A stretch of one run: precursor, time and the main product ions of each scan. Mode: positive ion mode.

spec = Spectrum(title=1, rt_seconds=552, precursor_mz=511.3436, mz_array=[508.5453, 509.5496, 511.3381, 228.2047, 255.2439, 227.2001, 80.0556, 256.2650, 324.2100, 115.0737, 368.2165, 257.2739, 191.0026, 287.1761, 496.3908, 492.2115, 295.1643, 296.1825, 467.3609, 87.0463, 268.1738, 221.1413], intensity_array=[100, 49, 42, 15, 13, 12, 11, 11, 8, 7, 7, 7, 7, 7, 7, 6, 6, 6, 6, 6, 6, 6])

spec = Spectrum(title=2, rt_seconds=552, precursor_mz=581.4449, mz_array=[581.4400, 367.3592, 579.5394, 562.5052, 579.2547, 255.2284, 186.1265, 221.8875, 364.0919, 311.6656, 563.3273, 164.9594, 283.2906, 121.1075, 141.1397, 235.9865, 579.4081, 282.2835, 309.3345, 245.9380, 289.1676, 330.2693], intensity_array=[100, 6, 5, 4, 4, 3, 3, 3, 3, 3, 3, 3, 3, 2, 2, 2, 2, 2, 2, 2, 2, 2])

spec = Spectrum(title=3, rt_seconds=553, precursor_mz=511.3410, mz_array=[511.3399, 508.5537, 509.5480, 256.2680, 227.1967, 283.1775, 255.2375, 213.1413, 310.6883, 301.6923, 401.2779, 504.7263, 174.0697, 284.3114, 267.1451, 301.1895, 366.1667, 282.2809, 335.7317, 467.3214, 495.4060, 271.2768], intensity_array=[100, 68, 48, 28, 15, 13, 12, 11, 11, 10, 10, 10, 9, 9, 8, 8, 8, 8, 8, 8, 8, 8])

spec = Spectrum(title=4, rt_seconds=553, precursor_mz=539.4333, mz_array=[539.4315, 282.2801, 537.5361, 283.2916, 536.3592, 536.8624, 281.2951, 530.2870, 87.0420, 299.3005, 257.2287, 107.0704, 310.2646, 355.0941, 191.0832, 198.9074, 536.4941, 537.3814, 117.0906, 147.1185, 299.0635, 200.1754], intensity_array=[100, 69, 52, 41, 23, 20, 15, 13, 13, 11, 11, 11, 11, 10, 10, 9, 9, 9, 8, 8, 8, 8])

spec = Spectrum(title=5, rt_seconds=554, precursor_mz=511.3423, mz_array=[511.3367, 508.5426, 509.5486, 251.0803, 233.0696, 255.2319, 321.1238, 378.7516, 379.2746, 256.2460, 152.0616, 157.1044, 265.1567, 508.4821, 257.2775, 474.4727, 325.7092, 479.2123, 197.0940, 277.0995, 392.7562, 401.7740], intensity_array=[100, 62, 38, 13, 11, 11, 11, 11, 9, 8, 7, 7, 7, 7, 7, 7, 6, 6, 6, 6, 6, 6])

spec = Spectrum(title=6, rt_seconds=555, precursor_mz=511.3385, mz_array=[508.5442, 511.3405, 509.5504, 255.2318, 233.0690, 98.9834, 345.2137, 509.2539, 133.0850, 321.1175, 282.2800, 174.0723, 309.1900, 163.0264, 493.4857, 323.1998, 244.1526, 364.9244, 210.1001, 155.0400, 417.2583, 145.0197], intensity_array=[100, 96, 32, 22, 18, 13, 10, 8, 8, 7, 7, 7, 7, 6, 6, 6, 6, 6, 6, 5, 5, 5])

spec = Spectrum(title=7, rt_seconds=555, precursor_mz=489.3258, mz_array=[489.3288, 487.3583, 277.0977, 251.0791, 255.2286, 487.3180, 161.0667, 365.1418, 227.1961, 291.1380, 274.1618, 309.2759, 423.2729, 244.1481, 151.0445, 265.1534, 324.2000, 332.7099, 281.1636, 302.1782, 288.1692, 375.2285], intensity_array=[100, 16, 15, 7, 7, 7, 6, 6, 6, 4, 4, 4, 4, 4, 4, 4, 4, 4, 3, 3, 3, 3])

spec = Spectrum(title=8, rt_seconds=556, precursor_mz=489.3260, mz_array=[489.3252, 487.3653, 255.2348, 227.1991, 277.0913, 207.0581, 233.0656, 487.2422, 251.0820, 139.0545, 409.1808, 161.0674, 174.0761, 287.1632, 344.8975, 265.1556, 263.7961, 209.0934, 389.7301, 252.1497, 279.1785, 309.6800], intensity_array=[100, 30, 14, 8, 8, 8, 8, 7, 6, 5, 5, 5, 5, 4, 4, 4, 4, 4, 4, 4, 4, 3])

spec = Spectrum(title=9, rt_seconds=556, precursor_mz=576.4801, mz_array=[227.2001, 576.4839, 228.2076, 255.2321, 199.1701, 156.0864, 186.1266, 195.1548, 229.2081, 137.1120, 171.1346, 574.4253, 96.9161, 87.0436, 172.8802, 178.1150, 137.0818, 411.2180, 175.0975, 283.0410, 228.1020, 252.1506], intensity_array=[100, 30, 17, 15, 11, 7, 6, 6, 6, 6, 6, 6, 5, 5, 5, 5, 4, 4, 4, 4, 4, 4])

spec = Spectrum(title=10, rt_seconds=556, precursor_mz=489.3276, mz_array=[489.3278, 487.3582, 487.3247, 303.1066, 227.2005, 163.0198, 277.1014, 323.1998, 251.0759, 85.1037, 233.1810, 244.1512, 89.0581, 321.1207, 196.0778, 474.4891, 145.0493, 321.0905, 206.9776, 233.1018, 303.1884, 169.1210], intensity_array=[100, 13, 9, 6, 6, 5, 4, 4, 4, 4, 3, 3, 3, 3, 3, 3, 3, 3, 3, 3, 3, 3])

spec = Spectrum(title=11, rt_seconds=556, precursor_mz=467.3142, mz_array=[467.3122, 227.1954, 321.1198, 287.1757, 233.0735, 189.0436, 207.0547, 322.1278, 109.1007, 409.1653, 279.1700, 323.2029, 163.0267, 393.1793, 255.2048, 265.1543, 448.1464, 82.0702, 112.0907, 121.9614, 266.1584, 347.2317], intensity_array=[100, 24, 23, 20, 17, 16, 14, 13, 12, 12, 11, 11, 10, 10, 10, 10, 10, 9, 9, 9, 9, 9])

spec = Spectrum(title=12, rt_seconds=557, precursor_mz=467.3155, mz_array=[467.3158, 97.1027, 227.1955, 239.1492, 301.1884, 255.2335, 233.0690, 152.0600, 347.3596, 464.7712, 189.0428, 109.1019, 324.2015, 424.3044, 176.0709, 89.0583, 167.1787, 209.0915, 465.4496, 287.1702, 310.2417, 171.1488], intensity_array=[100, 16, 15, 14, 13, 12, 12, 11, 8, 8, 8, 7, 7, 7, 7, 6, 6, 6, 6, 6, 6, 5])

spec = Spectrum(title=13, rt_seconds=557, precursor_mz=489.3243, mz_array=[489.3282, 487.3590, 227.1998, 255.2334, 233.0668, 423.7935, 196.0865, 243.1487, 331.2048, 152.0616, 302.6908, 321.1243, 331.7032, 251.0760, 279.1753, 345.2160, 365.1770, 413.2898, 87.0468, 267.1775, 287.1745, 254.9567], intensity_array=[100, 65, 15, 13, 12, 11, 10, 8, 7, 7, 7, 7, 7, 6, 5, 5, 5, 5, 5, 5, 5, 5])

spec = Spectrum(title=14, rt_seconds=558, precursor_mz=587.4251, mz_array=[117.0906, 233.1759, 175.1361, 115.0735, 558.0052, 88.0484, 123.0790, 146.1132, 585.4043, 539.3550, 136.1168, 204.1527, 232.1341, 291.2122, 108.0828, 229.1057, 177.1697, 124.1032, 128.0784, 157.1217, 285.2909, 135.1038], intensity_array=[100, 87, 46, 30, 30, 27, 23, 22, 20, 19, 18, 18, 18, 18, 17, 17, 16, 16, 16, 16, 16, 15])

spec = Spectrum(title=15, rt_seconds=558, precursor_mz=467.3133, mz_array=[467.3146, 465.2945, 255.2330, 465.2373, 89.0595, 277.0965, 227.1984, 174.0781, 139.0552, 193.0332, 207.0567, 233.0622, 421.3593, 133.0884, 401.2810, 266.1653, 403.2615, 283.1725, 363.3598, 453.2049, 126.0494, 275.1610], intensity_array=[100, 6, 6, 6, 5, 5, 4, 4, 4, 4, 4, 4, 4, 3, 3, 3, 3, 3, 3, 3, 3, 3])

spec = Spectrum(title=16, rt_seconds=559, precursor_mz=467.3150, mz_array=[467.3155, 255.2355, 256.2348, 152.0596, 227.1991, 233.0692, 174.0781, 243.1460, 409.1827, 126.0199, 97.1013, 255.1225, 277.1000, 331.2014, 465.4182, 357.2646, 401.2722, 353.2135, 98.9837, 130.0482, 103.0685, 453.0417], intensity_array=[100, 8, 7, 5, 4, 4, 4, 4, 4, 3, 3, 3, 3, 3, 3, 3, 3, 3, 3, 3, 3, 3])

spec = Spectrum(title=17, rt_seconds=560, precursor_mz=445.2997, mz_array=[445.3016, 443.3418, 443.2973, 277.0935, 265.1614, 149.0203, 365.1537, 326.2535, 251.0768, 423.7920, 174.0646, 215.0627, 181.0321, 431.4074, 429.2328, 175.1300, 221.9054, 347.0522, 443.2299, 430.3669, 136.0763, 227.1125], intensity_array=[100, 27, 27, 14, 8, 7, 7, 6, 6, 6, 5, 5, 5, 5, 5, 5, 5, 5, 5, 4, 4, 4])

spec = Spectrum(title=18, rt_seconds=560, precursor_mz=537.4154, mz_array=[537.4148, 282.2798, 283.2879, 299.3059, 179.1472, 281.3020, 310.3111, 198.9096, 101.0688, 152.0578, 282.2368, 289.2565, 465.2040, 283.2417, 441.1495, 500.6034, 116.0712, 300.3033, 303.2972, 199.9025, 223.0651, 311.2664], intensity_array=[100, 49, 23, 21, 15, 12, 12, 10, 10, 9, 9, 9, 9, 9, 9, 8, 8, 8, 8, 7, 7, 7])

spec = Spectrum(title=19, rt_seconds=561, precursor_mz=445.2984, mz_array=[445.2984, 443.3341, 443.2992, 399.2321, 227.2040, 337.1330, 174.0723, 287.1718, 321.1244, 145.1234, 342.7087, 233.0754, 258.2335, 98.9852, 233.2741, 301.1675, 154.0553, 236.1359, 279.1648, 378.9616, 113.0929, 251.0756], intensity_array=[100, 26, 25, 12, 11, 8, 8, 8, 6, 5, 4, 4, 4, 4, 4, 4, 4, 4, 4, 4, 4, 4])

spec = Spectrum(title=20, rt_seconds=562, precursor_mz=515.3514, mz_array=[515.3557, 456.3055, 227.1916, 283.2662, 289.1237, 495.8849, 513.3737, 199.1712, 300.2741, 371.2328, 186.1261, 254.2123, 460.3171, 167.0718, 238.2457, 446.4249, 497.3497, 149.0427, 341.2544, 275.1143, 344.9804, 377.2396], intensity_array=[100, 12, 12, 11, 11, 11, 10, 10, 10, 9, 8, 8, 8, 8, 8, 7, 7, 7, 7, 6, 6, 5])

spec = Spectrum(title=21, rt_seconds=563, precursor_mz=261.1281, mz_array=[261.1301, 87.0472, 231.9026, 235.0888, 244.0331, 162.9469, 217.0812, 207.0947, 219.9024], intensity_array=[100, 7, 6, 5, 5, 5, 5, 4, 4])

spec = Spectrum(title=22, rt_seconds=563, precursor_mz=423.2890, mz_array=[423.2876, 421.2322, 409.1725, 227.1984, 233.0715, 163.0300, 321.1415, 318.1866, 139.0518, 277.0988, 365.1486, 98.9843, 207.0507, 256.2380, 410.1840, 421.1794, 174.0699, 365.0861, 332.2032, 197.0908, 228.2060, 189.0432], intensity_array=[100, 24, 9, 6, 6, 6, 6, 4, 4, 3, 3, 3, 3, 3, 3, 3, 3, 3, 3, 2, 2, 2])

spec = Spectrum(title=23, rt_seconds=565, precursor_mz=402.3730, mz_array=[402.3761, 81.0687, 299.1609, 365.1465, 400.2542, 147.1149, 251.0716, 227.2031, 300.1659, 149.1306, 174.0685, 393.7489, 205.0761, 287.1695, 255.2294, 369.3449, 350.2816, 275.1460, 346.2235, 400.3093, 119.0840, 139.0539], intensity_array=[100, 13, 13, 11, 11, 8, 8, 7, 7, 7, 7, 7, 6, 6, 6, 6, 6, 6, 6, 6, 5, 5])

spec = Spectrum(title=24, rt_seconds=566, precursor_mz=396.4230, mz_array=[396.4205, 394.2108, 83.0891, 393.2884, 299.1526, 243.1113, 394.2643, 89.0583, 172.1721, 163.0051, 177.1042, 255.2323, 380.3183, 90.0646, 132.0910, 138.0440, 159.1162, 199.0699, 187.0388, 301.1941, 228.2271, 258.0784], intensity_array=[100, 19, 13, 11, 11, 10, 8, 7, 7, 7, 6, 6, 6, 6, 5, 5, 5, 5, 5, 5, 5, 5])

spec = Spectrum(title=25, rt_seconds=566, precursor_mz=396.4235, mz_array=[396.4176, 394.2105, 199.0730, 299.1583, 394.2457, 200.2086, 172.1753, 118.0748, 227.2019, 240.1652, 340.3598, 88.0724, 125.1361, 376.1568, 101.0957, 328.0111, 202.1291, 125.1007, 228.2275, 127.0237, 394.2923, 354.1783], intensity_array=[100, 38, 31, 18, 17, 16, 14, 13, 12, 12, 11, 10, 10, 10, 9, 9, 9, 9, 8, 8, 8, 7])

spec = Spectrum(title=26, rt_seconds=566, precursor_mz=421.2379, mz_array=[227.1996, 255.2347, 365.1582, 159.0339, 252.1134, 146.9818, 175.0775, 228.2057, 348.0263, 409.1742, 98.9873, 349.1591, 141.0935, 367.0632, 165.0696, 205.1078, 221.0426, 209.0865, 391.1838, 196.0832, 355.1820, 397.9961], intensity_array=[100, 69, 65, 62, 58, 55, 55, 54, 54, 52, 51, 51, 49, 49, 46, 45, 45, 43, 43, 42, 38, 38])

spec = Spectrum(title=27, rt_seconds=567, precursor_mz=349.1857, mz_array=[349.1828, 330.2513, 347.1697, 330.7520, 321.2023, 81.0689, 330.2250, 339.7464, 95.0875, 301.8634, 197.0836, 176.9874, 248.1271, 110.9757, 321.1704, 339.2253], intensity_array=[100, 11, 8, 7, 7, 5, 5, 4, 4, 4, 3, 3, 3, 3, 3, 3])

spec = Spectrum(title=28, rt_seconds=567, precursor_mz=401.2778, mz_array=[401.2748, 299.1624, 199.0720, 399.2496, 300.1669, 143.0130, 227.2017, 399.3069, 301.1777, 321.1263, 101.0965, 233.0657, 277.1009, 152.0593, 199.0445, 102.1005, 381.3765, 255.2358, 163.0241, 229.1999, 234.0728, 149.1339], intensity_array=[100, 44, 37, 26, 13, 10, 9, 8, 8, 8, 7, 7, 7, 6, 5, 5, 5, 5, 4, 4, 4, 4])

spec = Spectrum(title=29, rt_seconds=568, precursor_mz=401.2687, mz_array=[401.2746, 399.2507, 199.0742, 299.1619, 399.3070, 135.1181, 101.0734, 251.0809, 365.1516, 255.2351, 369.3494, 399.1909, 200.0725, 125.0006, 310.2016, 277.0881, 399.3534, 136.1193, 301.1682, 398.9734, 102.1008, 227.2053], intensity_array=[100, 52, 34, 27, 24, 12, 11, 11, 11, 11, 10, 10, 9, 8, 8, 8, 8, 7, 7, 7, 7, 7])

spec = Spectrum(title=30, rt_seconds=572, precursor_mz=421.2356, mz_array=[421.2326, 419.2746, 321.1442, 146.9786, 98.9893, 221.0525, 216.0434, 347.2375, 419.1479, 145.0851, 256.2383, 193.1025, 205.1236, 419.1873, 110.0412, 294.0678, 223.1570, 364.9659, 213.9098, 363.2143, 203.0437, 419.2384], intensity_array=[100, 21, 16, 14, 10, 10, 8, 8, 8, 8, 8, 8, 7, 7, 7, 7, 6, 6, 5, 5, 5, 5])

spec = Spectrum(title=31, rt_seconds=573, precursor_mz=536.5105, mz_array=[282.2795, 533.3358, 281.2935, 277.0999, 534.3593, 311.2951, 329.2116, 533.3859, 282.1718, 283.2870, 518.5214, 152.0617, 348.3557, 483.2698, 139.0511, 223.0617, 105.0710, 343.1455, 329.1653, 82.0695, 438.2078, 367.2039], intensity_array=[100, 38, 27, 18, 15, 14, 14, 14, 13, 13, 12, 11, 11, 11, 11, 11, 10, 10, 10, 10, 10, 9])

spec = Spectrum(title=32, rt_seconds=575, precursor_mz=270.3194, mz_array=[270.3167, 141.0726, 247.0528, 109.1028, 126.1571, 85.0986, 214.0387, 264.9655], intensity_array=[100, 12, 9, 8, 8, 6, 5, 5])

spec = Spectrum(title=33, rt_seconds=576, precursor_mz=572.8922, mz_array=[569.3021, 572.8911, 570.4580, 571.3176, 570.3875, 283.2552, 569.8848, 570.3291, 569.3833, 328.2073, 163.0362, 570.5351, 196.0847, 292.2296, 552.5194, 569.4695, 319.0729, 570.0970, 189.0193, 479.8677, 570.8907, 165.0653], intensity_array=[100, 85, 54, 53, 42, 35, 32, 30, 29, 28, 27, 27, 26, 26, 23, 23, 23, 22, 22, 22, 22, 20])

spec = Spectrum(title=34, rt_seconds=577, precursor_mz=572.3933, mz_array=[572.3855, 569.3130, 569.3748, 569.8826, 570.3238, 283.2690, 570.4720, 569.2646, 570.5612, 570.3803, 456.8946, 89.0604, 227.2070, 309.1877, 532.2558, 189.1170, 557.4577, 228.2038, 295.1684, 357.2574, 287.0783, 155.0903], intensity_array=[100, 65, 55, 36, 34, 22, 22, 20, 20, 19, 13, 12, 11, 10, 9, 8, 8, 8, 8, 8, 8, 7])

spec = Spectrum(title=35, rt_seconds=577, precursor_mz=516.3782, mz_array=[491.3162, 513.3596, 424.9651, 473.2946, 171.1390, 508.3410, 487.3226, 463.3320, 438.2232, 501.5244, 360.2328, 207.0475, 497.3336, 311.2982, 494.7625, 225.1238, 325.2096, 294.2420, 348.1659, 172.9521, 199.1494, 268.1946], intensity_array=[100, 82, 65, 58, 51, 51, 49, 46, 45, 45, 43, 42, 42, 38, 37, 34, 34, 32, 31, 29, 29, 29])

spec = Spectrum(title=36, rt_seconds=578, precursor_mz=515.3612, mz_array=[283.2764, 345.8647, 453.1963, 273.2184, 513.3509, 467.3555, 502.3495, 293.0526, 206.9952, 488.4507, 363.1671, 512.3889, 505.2969, 463.2427, 154.9422, 399.2338, 356.1073, 471.4137, 136.9317, 509.3282, 512.3629, 473.2692], intensity_array=[100, 89, 83, 74, 74, 72, 67, 63, 61, 59, 54, 52, 50, 48, 46, 46, 43, 43, 41, 41, 41, 37])

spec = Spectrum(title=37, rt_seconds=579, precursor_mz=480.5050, mz_array=[98.9837, 256.2637, 311.1358, 465.3894, 414.2580, 436.3657, 87.0460, 399.1366, 114.0599, 393.2017, 155.0600, 200.2117, 257.2687, 361.0762, 116.9928, 327.3516, 361.9572, 423.1598, 259.1663, 351.1595, 411.2781, 284.2950], intensity_array=[100, 69, 24, 22, 19, 19, 18, 17, 15, 15, 14, 14, 14, 14, 14, 13, 13, 13, 12, 12, 12, 12])

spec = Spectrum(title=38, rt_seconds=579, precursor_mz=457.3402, mz_array=[457.3461, 289.1591, 233.0972, 370.2633, 124.0922, 324.9086, 416.4228, 120.9667, 316.1825, 290.1581, 365.2078, 407.2564, 454.2039, 455.3088, 455.4262, 134.0883, 288.1567, 340.2845, 353.3005, 149.1400, 455.3506, 250.1634], intensity_array=[100, 14, 9, 8, 6, 5, 5, 5, 5, 4, 4, 4, 4, 4, 4, 4, 4, 4, 4, 4, 4, 4])

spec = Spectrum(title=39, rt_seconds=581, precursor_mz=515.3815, mz_array=[513.5162, 313.3333, 374.2448, 101.0566, 305.1030, 336.0969, 513.3362, 251.0781, 277.0835, 510.8419, 139.0501, 98.9868, 351.2306, 393.3157, 217.0033, 284.2672, 85.0968, 274.2695, 427.8353, 495.9604, 182.9613, 305.1790], intensity_array=[100, 77, 74, 72, 72, 72, 66, 64, 64, 64, 62, 57, 57, 57, 53, 53, 51, 51, 51, 51, 49, 49])

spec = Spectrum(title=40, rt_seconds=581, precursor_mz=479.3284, mz_array=[98.9838, 479.3264, 435.3642, 267.1696, 116.9913, 228.2326, 476.2903, 85.0270, 436.3589, 284.2722, 256.2648, 87.0473, 283.2433, 298.3028, 133.0810, 227.1967, 160.0547, 465.3194, 147.1179, 284.3019, 289.9395, 121.1063], intensity_array=[100, 44, 15, 14, 11, 10, 7, 6, 6, 5, 5, 5, 5, 5, 4, 4, 4, 4, 4, 4, 4, 4])

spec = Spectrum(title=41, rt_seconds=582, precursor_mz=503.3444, mz_array=[503.3416, 501.3382, 501.3017, 415.2951, 255.2316, 398.2315, 233.0691, 251.0815, 152.0608, 277.0997, 205.0924, 399.2311, 102.1332, 168.0818, 319.1900, 421.2412, 331.1876, 227.1997, 311.2841, 389.2418, 133.0789, 337.7245], intensity_array=[100, 15, 14, 11, 10, 8, 7, 7, 7, 7, 7, 6, 6, 6, 6, 6, 6, 5, 5, 5, 5, 5])

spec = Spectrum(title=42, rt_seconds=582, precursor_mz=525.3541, mz_array=[525.3538, 522.5574, 523.3344, 523.2860, 240.2729, 415.2817, 506.4959, 509.3808, 251.0804, 213.0307, 161.0631, 411.2606, 285.0873, 269.9852, 522.3917, 507.3989, 522.4940, 107.0830, 323.1986, 437.2546, 440.3049, 510.3971], intensity_array=[100, 19, 16, 15, 15, 13, 12, 11, 11, 10, 10, 10, 10, 9, 9, 8, 8, 8, 8, 8, 8, 8])

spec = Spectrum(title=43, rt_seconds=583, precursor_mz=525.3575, mz_array=[525.3544, 340.6880, 522.6108, 151.0320, 228.2024, 354.2285, 174.0744, 523.3243, 287.1682, 200.1740, 233.0684, 243.1444, 399.2552, 324.2089, 90.0964, 257.1381, 523.3682, 523.7714, 207.0491, 314.1979, 371.1066, 516.3864], intensity_array=[100, 18, 18, 16, 16, 15, 14, 14, 13, 12, 12, 12, 12, 11, 11, 11, 11, 11, 10, 10, 10, 10])

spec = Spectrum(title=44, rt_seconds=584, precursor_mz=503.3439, mz_array=[503.3418, 501.3373, 251.0820, 209.0664, 315.2032, 293.1931, 233.0689, 130.0451, 152.0580, 277.0942, 501.4268, 87.0417, 310.6952, 117.0907, 255.2301, 257.1617, 375.7187, 147.1147, 279.1693, 354.2129, 437.8062, 450.9261], intensity_array=[100, 12, 5, 5, 5, 4, 4, 4, 4, 4, 4, 4, 4, 3, 3, 3, 3, 3, 3, 3, 3, 3])

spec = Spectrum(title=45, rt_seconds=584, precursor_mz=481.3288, mz_array=[481.3323, 479.3235, 256.2639, 283.2615, 167.0844, 371.2535, 207.0604, 227.2001, 87.0418, 256.2898, 324.2793, 479.1936, 174.0706, 410.1853, 123.0054, 457.0161, 347.1391, 303.1812, 394.2161, 391.0237, 277.1080, 100.9868], intensity_array=[100, 56, 10, 9, 9, 9, 8, 8, 8, 8, 8, 8, 8, 7, 7, 7, 7, 7, 7, 6, 6, 6])

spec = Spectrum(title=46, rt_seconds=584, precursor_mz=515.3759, mz_array=[311.2963, 175.0869, 479.3189, 189.0457, 287.9833, 285.1893, 468.3537, 453.2118, 513.4396, 274.9337, 512.3641, 472.8540, 351.2252, 115.0786, 227.2014, 251.0884, 255.2261, 375.7414, 464.8124, 320.9600, 471.3465, 207.0522], intensity_array=[100, 47, 45, 43, 43, 41, 41, 40, 40, 36, 36, 33, 31, 30, 30, 30, 30, 30, 30, 29, 29, 28])

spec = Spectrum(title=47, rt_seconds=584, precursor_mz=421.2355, mz_array=[421.2331, 221.0535, 321.1403, 419.2730, 87.0553, 203.0380, 139.1339, 419.4120, 322.2328, 223.1186, 410.2805, 215.0935, 239.0659, 419.3378, 269.1389, 354.0085, 146.9819, 205.1060, 363.1812, 111.1128, 278.1568, 361.1470], intensity_array=[100, 15, 15, 12, 6, 6, 6, 6, 6, 6, 5, 5, 5, 5, 5, 5, 4, 4, 4, 4, 4, 4])

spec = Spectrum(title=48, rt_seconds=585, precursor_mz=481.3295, mz_array=[481.3275, 479.3263, 98.9839, 227.2045, 479.2516, 189.0394, 283.2629, 89.0632, 368.2354, 309.7318, 265.1616, 323.1864, 298.3226, 415.2743, 299.3132, 339.2234, 87.0420, 303.1110, 243.1463, 437.8027, 308.1168, 124.9355], intensity_array=[100, 68, 13, 10, 10, 9, 8, 6, 6, 6, 5, 5, 5, 5, 5, 5, 5, 5, 5, 5, 5, 4])

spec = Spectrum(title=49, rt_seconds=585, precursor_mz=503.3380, mz_array=[503.3439, 501.3368, 233.0668, 501.3804, 500.3528, 337.2192, 471.3715, 193.1146, 85.1013, 474.8430, 87.0483, 321.1161, 457.2753, 462.8740, 277.0961, 342.1875, 458.2758, 227.2103, 251.0804, 279.1667, 415.2543, 175.1313], intensity_array=[100, 17, 13, 11, 11, 10, 10, 8, 8, 7, 7, 7, 6, 6, 6, 6, 6, 5, 5, 5, 5, 5])

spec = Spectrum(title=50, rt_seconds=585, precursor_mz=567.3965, mz_array=[565.4420, 567.3995, 310.3110, 565.5603, 282.2791, 327.3358, 281.3013, 132.1017, 309.3264, 311.2911, 277.0892, 167.0778, 479.3180, 189.0484, 299.3058, 311.3207, 321.1271, 343.1212, 365.0762, 553.6258, 184.1728, 283.2839], intensity_array=[100, 93, 73, 32, 21, 19, 18, 14, 14, 12, 11, 9, 9, 8, 8, 8, 8, 7, 7, 7, 7, 7])

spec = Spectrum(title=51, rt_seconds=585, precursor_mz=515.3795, mz_array=[289.1325, 453.2130, 226.1190, 427.2765, 216.0110, 243.1393, 471.8602, 218.0975, 306.1699, 87.0458, 330.7169, 509.3228, 321.1182, 473.3060, 205.0890, 98.9834, 334.0653, 476.3670, 374.2552, 118.9071, 343.1020, 398.8208], intensity_array=[100, 90, 82, 82, 71, 69, 69, 65, 65, 61, 61, 61, 59, 59, 57, 55, 55, 55, 53, 49, 49, 49])

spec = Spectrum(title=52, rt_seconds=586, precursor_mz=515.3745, mz_array=[515.3671, 311.2963, 256.2656, 99.1212, 469.3136, 512.4958, 330.7276, 351.2325, 258.9397, 340.2233, 373.7437, 133.0952, 351.7271, 456.1917, 469.1588, 289.1082, 309.2813, 117.0924, 190.8906, 495.4224, 350.2358, 449.3712], intensity_array=[100, 20, 16, 12, 12, 12, 11, 11, 11, 10, 10, 9, 9, 9, 9, 9, 9, 9, 8, 8, 8, 8])

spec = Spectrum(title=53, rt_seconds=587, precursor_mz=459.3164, mz_array=[457.3423, 459.3170, 457.2834, 255.2345, 148.0632, 404.2393, 411.2722, 133.0915, 272.1742, 186.1214, 368.2220, 279.1784, 291.9247, 149.1421, 312.2276, 456.7612, 186.9613, 277.1065, 453.2028, 289.1480, 415.1964, 391.2441], intensity_array=[100, 60, 32, 14, 13, 8, 8, 7, 7, 7, 7, 6, 6, 6, 6, 6, 5, 5, 5, 5, 5, 4])

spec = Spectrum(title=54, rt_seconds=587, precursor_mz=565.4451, mz_array=[565.4412, 310.3102, 282.2788, 562.3351, 563.3418, 311.3137, 283.2842, 281.2974, 294.1962, 251.2371, 309.8627, 547.3308, 479.3377, 266.2821, 327.3268, 311.2912, 249.2564, 86.0957, 479.3033, 133.0622, 186.1103, 267.1814], intensity_array=[100, 52, 51, 25, 22, 14, 11, 10, 8, 7, 7, 7, 7, 7, 7, 6, 6, 6, 6, 6, 6, 6])

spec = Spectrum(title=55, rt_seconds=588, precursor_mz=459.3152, mz_array=[457.3443, 459.3157, 457.2791, 456.3911, 255.2367, 283.2628, 210.1118, 453.1999, 428.2333, 187.1526, 205.1051, 233.0680, 287.1685, 262.1142, 457.2235, 439.3879, 161.0783, 228.1966, 354.2276, 208.0655, 441.3670, 445.3742], intensity_array=[100, 59, 19, 9, 7, 6, 6, 6, 6, 5, 5, 5, 4, 4, 4, 4, 4, 4, 4, 3, 3, 3])

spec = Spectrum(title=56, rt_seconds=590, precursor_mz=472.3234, mz_array=[98.9842, 419.2374, 189.0464, 424.3332, 264.9874, 303.1086, 171.0153, 470.3969, 91.0517, 459.2789, 469.3555, 205.1596], intensity_array=[100, 32, 31, 31, 29, 29, 25, 24, 22, 22, 20, 14])

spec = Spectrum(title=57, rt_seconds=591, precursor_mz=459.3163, mz_array=[459.3158, 457.3427, 457.2907, 227.2112, 165.0971, 393.2699, 191.0114, 441.3249, 457.2153, 394.7842, 215.1856, 285.0108, 321.1159, 139.9891, 347.1493, 166.1224, 302.1915, 302.9966, 217.0759, 442.4279, 228.2135, 275.1578], intensity_array=[100, 58, 21, 8, 8, 8, 7, 7, 7, 7, 6, 6, 6, 6, 6, 5, 5, 5, 5, 5, 5, 5])

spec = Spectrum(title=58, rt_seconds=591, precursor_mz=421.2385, mz_array=[421.2325, 321.1444, 221.0537, 146.9806, 419.0562, 179.0893, 318.2059, 247.2374, 390.2280, 387.2133, 331.1450, 243.1410, 333.1894, 161.1359, 278.1838, 322.1475, 157.0689, 389.2252, 151.0963, 379.1383, 228.2042, 315.2370], intensity_array=[100, 15, 10, 7, 7, 7, 7, 6, 5, 5, 4, 4, 4, 4, 4, 4, 4, 4, 3, 3, 3, 3])

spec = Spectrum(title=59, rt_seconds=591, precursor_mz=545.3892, mz_array=[545.3890, 543.3906, 311.3023, 174.0698, 543.4370, 479.3236, 171.0366, 321.1263, 542.2671, 161.0686, 272.1782, 262.7660, 543.3056, 254.1266, 251.0881, 233.0671, 329.2224, 330.2118, 302.1813, 315.2079, 457.3228, 305.1284], intensity_array=[100, 24, 17, 16, 15, 13, 12, 12, 12, 11, 11, 11, 11, 10, 10, 10, 9, 9, 9, 9, 9, 8])

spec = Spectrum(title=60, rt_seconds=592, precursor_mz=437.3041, mz_array=[98.9844, 437.3040, 116.9941, 267.1727], intensity_array=[100, 19, 5, 4])

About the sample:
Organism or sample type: Homo sapiens
MS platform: maXis impact HD
Material: stool (fecal swab)
Method: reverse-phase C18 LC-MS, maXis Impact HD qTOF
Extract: 90% ethanol-water
Data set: American Gut Phase 1 - Metabolomics
Keywords: human, stool, fecal, metabolome
